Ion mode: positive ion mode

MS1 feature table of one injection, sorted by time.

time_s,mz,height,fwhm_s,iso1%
99,186.960,1.2e1,8,-
100,121.068,1.7e1,7,-
100,147.047,7.1e0,6,-
101,127.040,8.1e0,5,-
101,263.950,5.4e0,4,-
101,322.593,2.8e1,4,-
101,538.146,1.1e1,3,-
101,158.009,6.1e0,4,-
101,149.954,5.1e0,2,-
101,124.957,3.0e0,3,-
101,275.870,3.0e0,4,-
101,107.001,3.0e0,4,-
102,182.088,1.5e1,3,-
102,101.969,3.0e0,6,-
103,128.954,2.8e1,13,-
103,148.060,5.8e0,7,-
103,104.110,5.6e0,5,-
103,305.971,3.0e0,3,-
104,260.999,3.0e0,4,-
104,186.011,3.0e0,4,-
104,246.890,3.0e0,3,-
104,101.969,3.0e0,6,-
105,308.101,3.0e0,4,-
105,643.174,2.8e1,6,-
105,322.587,2.6e1,3,-
105,182.977,4.1e0,4,-
106,112.960,7.0e0,4,-
106,130.014,5.4e0,5,-
107,130.055,3.0e1,5,-
108,143.962,1.4e1,6,-
108,118.953,7.1e0,4,-
108,128.955,2.6e1,5,-
108,514.129,2.4e1,7,-
108,313.577,9.1e0,3,-
108,257.560,5.1e0,3,-
109,644.167,1.2e1,4,-
111,229.159,2.9e1,4,-
111,102.092,7.1e0,5,-
111,113.968,2.9e1,3,-
111,189.047,6.1e0,5,-
111,156.967,6.1e0,3,-
112,668.090,7.5e0,4,-
112,385.139,6.1e0,3,-
112,514.139,5.1e0,5,-
113,615.163,1.5e1,5,-
113,183.991,3.0e0,3,-
113,152.058,3.0e1,3,-
113,298.577,1.9e1,4,-
114,269.167,2.6e1,3,-
114,130.971,2.6e1,9,-
114,219.051,9.1e0,3,-
114,131.046,7.1e0,3,-
115,113.967,3.7e1,4,-
115,241.161,2.5e1,8,-
115,143.123,5.1e0,4,-
115,314.992,3.0e0,3,-
115,461.042,2.0e0,4,-
116,114.975,1.5e1,3,-
116,142.053,1.3e1,3,-
117,111.025,7.1e0,4,-
117,320.027,5.1e0,4,-
118,308.088,5.1e0,4,-
118,515.128,3.0e0,4,-
119,101.975,3.0e0,3,-
119,100.506,4.1e0,4,-
120,130.969,2.8e1,9,-
120,115.967,6.1e0,6,-
121,149.954,3.0e0,7,-
122,258.153,2.1e1,2,-
122,116.073,1.5e1,3,-
122,159.966,7.1e0,3,-
123,117.087,2.0e0,3,-
124,102.030,3.3e0,5,-
124,102.017,4.1e0,4,-
125,184.983,5.1e0,4,-
125,139.985,5.1e0,3,-
125,136.074,6.1e0,4,-
127,139.027,7.1e0,7,-
127,158.005,1.2e1,6,-
128,128.034,3.0e0,4,-
128,169.982,4.1e0,5,-
130,135.954,3.0e0,3,-
131,112.018,6.1e0,5,-
131,130.061,4.1e0,5,-
131,120.086,3.0e0,7,-
131,100.011,3.0e0,4,-
131,261.158,3.3e1,3,-
131,209.067,2.0e0,4,-
132,175.081,5.5e0,3,-
132,110.018,5.1e0,4,-
133,114.972,1.0e1,3,-
133,112.960,9.0e0,3,-
134,182.973,1.1e1,5,-
135,111.022,1.4e1,10,-
135,206.103,8.1e0,3,-
136,160.085,2.2e1,3,-
136,186.963,2.2e1,8,-
136,111.983,6.1e0,3,-
137,166.094,3.0e0,3,-
138,538.138,3.4e1,4,-
139,114.971,1.2e1,5,-
139,303.898,2.0e0,4,-
139,356.021,9.1e0,5,-
139,202.963,4.8e0,6,-
141,115.965,7.5e0,5,-
142,179.055,9.0e0,4,-
142,297.081,4.7e0,5,-
142,132.101,3.0e0,4,-
142,116.080,3.0e0,3,-
143,112.017,7.1e0,9,-
143,111.026,1.9e1,10,-
143,166.083,9.1e0,4,-
145,142.970,7.1e0,3,-
145,100.516,4.1e0,5,-
146,100.014,3.0e0,5,-
146,112.960,1.1e1,8,-
146,131.974,5.1e0,2,-
146,442.260,2.0e0,5,-
147,140.966,4.1e0,4,-
147,155.002,6.3e0,4,-
148,149.964,5.1e0,4,-
148,138.064,5.1e0,3,-
148,390.186,3.0e0,7,-
148,554.458,3.0e0,2,-
149,112.014,7.1e0,4,-
149,145.937,1.2e1,12,-
150,114.974,1.1e1,8,-
150,128.955,3.3e1,13,-
150,116.071,1.1e1,3,-
150,115.972,8.1e0,3,-
151,185.991,7.5e0,5,-
152,634.220,2.0e0,5,-
153,149.061,3.6e1,4,-
154,177.055,3.0e0,4,-
154,452.182,3.2e1,8,-
154,115.963,8.6e0,6,-
155,112.963,8.7e0,3,-
155,193.932,5.1e0,3,-
156,338.107,3.7e1,6,-
156,179.069,1.7e1,3,-
156,452.169,1.2e1,3,-
157,143.959,8.1e0,4,-
157,157.032,4.1e0,5,-
158,111.020,1.6e1,4,-
158,128.958,3.6e1,9,-
158,126.957,4.1e0,7,-
159,114.974,1.1e1,5,-
159,195.130,1.2e1,4,-
159,130.052,4.1e0,5,-
159,423.175,4.1e0,5,-
159,111.523,3.0e0,5,-
160,156.979,5.9e0,7,-
160,145.935,1.0e1,3,-
160,165.055,9.1e0,3,-
160,123.044,7.1e0,4,-
161,139.033,7.1e0,5,-
161,114.969,9.9e0,4,-
161,166.088,9.1e0,2,-
162,258.893,5.1e0,4,-
162,308.102,3.1e1,3,-
162,115.970,1.3e1,4,-
162,120.078,5.1e0,4,-
162,159.984,4.1e0,3,-
162,346.029,2.0e0,4,-
163,110.023,9.1e0,9,-
163,360.191,2.0e0,4,-
163,186.961,2.5e1,3,-
163,111.023,1.8e1,6,-
163,158.004,1.6e1,8,-
164,102.015,6.1e0,5,-
164,129.956,4.1e0,6,-
165,111.019,2.1e1,3,-
165,111.983,1.1e1,7,-
165,110.029,9.1e0,4,-
166,114.988,3.0e0,4,-
167,120.084,5.1e0,3,-
167,102.095,7.1e0,5,-
167,100.512,7.1e0,15,-
168,156.986,7.1e0,5,-
168,130.012,7.1e0,5,-
168,195.913,5.1e0,5,-
169,115.967,9.3e0,8,-
169,111.522,2.0e0,5,-
169,186.962,2.7e1,7,-
169,117.959,5.1e0,3,-
170,110.016,3.0e0,5,-
170,112.018,9.1e0,6,-
170,113.023,3.0e0,5,-
171,248.155,1.1e1,2,-
171,139.992,3.0e0,5,-
172,117.938,7.1e0,3,-
173,116.068,4.1e0,2,-
173,112.519,3.0e0,4,-
174,102.095,5.1e0,7,-
175,145.931,1.2e1,2,-
175,140.998,3.0e0,4,-
176,350.079,1.1e1,3,-
176,112.967,1.0e1,4,-
176,357.216,4.1e0,4,-
176,243.137,2.2e1,2,-
176,126.962,4.1e0,5,-
177,169.979,9.1e0,4,-
177,102.020,8.7e0,4,-
177,139.029,5.1e0,6,-
178,466.076,9.1e0,3,-
178,116.983,3.0e0,5,-
178,283.019,2.0e0,3,-
178,332.218,5.1e0,5,-
179,112.018,1.4e1,5,-
179,131.934,3.0e0,5,-
180,143.966,1.0e1,6,-
180,115.963,7.7e0,4,-
180,172.005,5.1e0,3,-
181,130.005,5.4e0,4,-
181,137.071,2.0e0,4,-
181,155.972,2.0e0,4,-
181,128.958,3.7e1,5,-
181,757.165,2.0e0,3,-
182,186.963,2.8e1,4,-
182,111.023,2.2e1,7,-
182,100.511,8.1e0,8,-
182,352.154,5.1e0,2,-
182,275.906,3.0e0,2,-
183,206.052,2.0e1,3,-
184,169.978,6.1e0,4,-
184,141.962,3.6e1,24,-
185,182.985,1.2e1,3,-
185,158.004,1.2e1,4,-
185,149.953,6.1e0,4,-
185,140.954,3.0e0,5,-
185,110.022,9.1e0,5,-
185,102.014,8.1e0,3,-
187,139.031,3.0e0,3,-
187,145.936,1.1e1,9,-
187,352.156,2.0e0,3,-
188,139.965,4.1e0,3,-
189,113.012,3.1e0,4,-
190,112.954,9.1e0,3,-
190,111.022,2.4e1,6,-
190,125.985,4.1e0,5,-
191,159.968,8.1e0,5,-
191,139.985,5.1e0,3,-
192,146.063,3.2e1,3,-
192,169.981,7.1e0,5,-
192,154.994,6.3e0,4,-
192,186.963,2.6e1,8,-
192,209.100,1.4e1,4,-
193,165.064,9.2e0,6,-
193,307.176,3.6e1,4,-
193,553.267,2.0e0,4,-
194,483.059,3.2e1,3,-
194,158.092,7.6e0,5,-
194,530.259,2.0e0,3,-
194,114.973,1.1e1,7,-
194,112.021,1.0e1,5,-
194,177.057,5.1e0,5,-
194,102.136,4.1e0,7,-
195,158.007,2.4e1,5,-
195,115.968,8.8e0,4,-
195,182.964,7.9e0,5,-
195,274.204,3.0e0,7,-
196,444.262,5.1e0,4,-
197,102.092,5.1e0,3,-
197,144.990,4.1e0,2,-
198,342.204,7.0e0,3,-
199,115.966,8.4e0,5,-
199,111.021,2.6e1,3,-
199,170.058,7.1e0,3,-
200,110.023,7.1e0,6,-
200,265.160,1.1e1,3,-
201,143.965,1.0e1,5,-
201,171.999,8.3e0,4,-
201,153.136,3.0e0,5,-
201,112.517,2.0e0,4,-
201,114.974,9.1e0,11,-
202,112.017,1.0e1,3,-
202,100.508,8.1e0,11,-
202,313.072,3.0e0,7,-
202,111.987,1.3e1,8,-
203,743.288,3.0e0,4,-
203,416.248,3.0e0,5,-
204,171.988,4.1e0,3,-
204,662.129,2.0e0,5,-
204,158.006,1.5e1,13,-
204,433.236,3.0e0,5,-
205,116.077,3.0e0,5,-
205,147.045,1.8e1,4,-
206,110.017,9.1e0,5,-
206,156.972,9.9e0,5,-
206,139.026,6.1e0,8,-
207,114.976,1.1e1,12,-
208,115.966,1.2e1,12,-
208,111.524,4.1e0,5,-
208,141.004,3.0e0,7,-
209,140.964,3.0e0,6,-
209,112.016,7.1e0,6,-
210,439.179,3.0e0,4,-
210,165.989,2.0e0,4,-
210,141.004,3.0e0,7,-
211,117.937,8.1e0,7,-
212,130.016,6.1e0,8,-
212,156.983,5.1e0,3,-
212,110.022,1.0e1,2,-
212,102.013,7.7e0,8,-
213,111.023,2.5e1,15,-
213,129.042,3.0e0,5,-
214,439.217,1.3e1,4,-
214,112.018,1.3e1,3,-
215,245.190,8.1e0,3,-
215,182.969,6.6e0,5,-
216,129.042,3.0e0,5,-
217,100.021,2.0e0,3,-
217,611.092,6.1e0,4,-
218,111.518,5.1e0,5,-
218,288.026,5.1e0,3,-
218,112.516,2.0e0,6,-
219,102.016,8.1e0,5,-
220,102.010,6.1e0,5,-
220,171.998,9.1e0,3,-
220,191.145,8.7e0,3,-
220,116.980,4.1e0,4,-
221,154.995,9.1e0,4,-
221,102.029,4.1e0,5,-
221,187.971,3.0e0,6,-
223,126.967,6.1e0,4,-
223,303.893,4.1e0,4,-
224,111.523,6.1e0,2,-
225,186.961,2.9e1,11,-
225,112.020,1.0e1,3,-
225,110.021,1.0e1,8,-
225,159.961,5.1e0,5,-
227,117.941,6.2e0,3,-
227,1216.236,2.8e1,3,-
227,597.160,2.5e1,4,-
227,614.165,2.2e1,3,-
228,607.610,3.5e1,3,-
228,338.554,3.4e1,4,-
228,681.091,3.2e1,3,-
228,680.076,3.2e1,3,-
228,171.995,7.1e0,4,-
228,318.199,6.9e0,4,-
228,635.077,3.7e1,3,-
229,318.040,1.6e1,2,-
229,169.983,1.1e1,4,-
229,128.954,3.5e1,8,-
230,156.968,9.9e0,6,-
230,117.934,9.1e0,3,-
230,177.057,1.0e1,4,-
230,111.985,8.1e0,5,-
230,184.993,6.1e0,5,-
231,635.090,1.8e1,4,-
231,584.150,2.9e1,3,-
231,608.615,1.3e1,2,-
232,563.141,3.0e1,4,-
232,147.045,3.0e0,4,-
233,1199.235,9.1e0,4,-
234,182.966,9.1e0,5,-
235,385.139,2.0e1,3,-
235,442.134,1.9e1,3,-
235,115.971,1.1e1,4,-
235,594.150,8.1e0,4,-
235,159.961,8.1e0,6,-
235,100.512,8.0e0,4,-
236,143.040,4.1e0,6,-
236,186.963,3.3e1,10,-
236,112.018,1.4e1,14,-
236,117.938,5.1e0,4,-
237,236.934,5.1e0,4,-
238,171.155,3.0e0,5,-
239,640.277,1.4e1,3,-
239,145.934,1.1e1,4,-
239,130.011,7.2e0,7,-
240,141.964,3.7e1,7,-
240,114.967,7.1e0,5,-
240,156.970,7.1e0,10,-
241,186.959,3.0e1,6,-
241,171.994,8.0e0,5,-
241,616.273,4.1e0,4,-
242,610.276,1.9e1,4,-
242,112.965,1.0e1,7,-
242,115.967,8.1e0,6,-
242,169.976,1.1e1,6,-
243,618.567,2.2e1,2,-
243,117.937,6.4e0,4,-
244,330.557,2.3e1,3,-
244,1151.289,1.2e1,5,-
244,416.248,8.9e0,4,-
245,111.987,1.2e1,5,-
245,100.508,9.0e0,10,-
246,613.165,5.1e0,9,-
246,165.993,4.1e0,3,-
248,141.965,3.8e1,4,-
248,158.010,1.5e1,8,-
249,186.965,2.2e1,4,-
249,141.960,3.3e1,4,-
249,330.560,1.9e1,3,-
249,592.256,7.1e0,6,-
250,592.119,3.7e1,3,-
250,667.087,9.1e0,3,-
250,1151.308,8.1e0,2,-
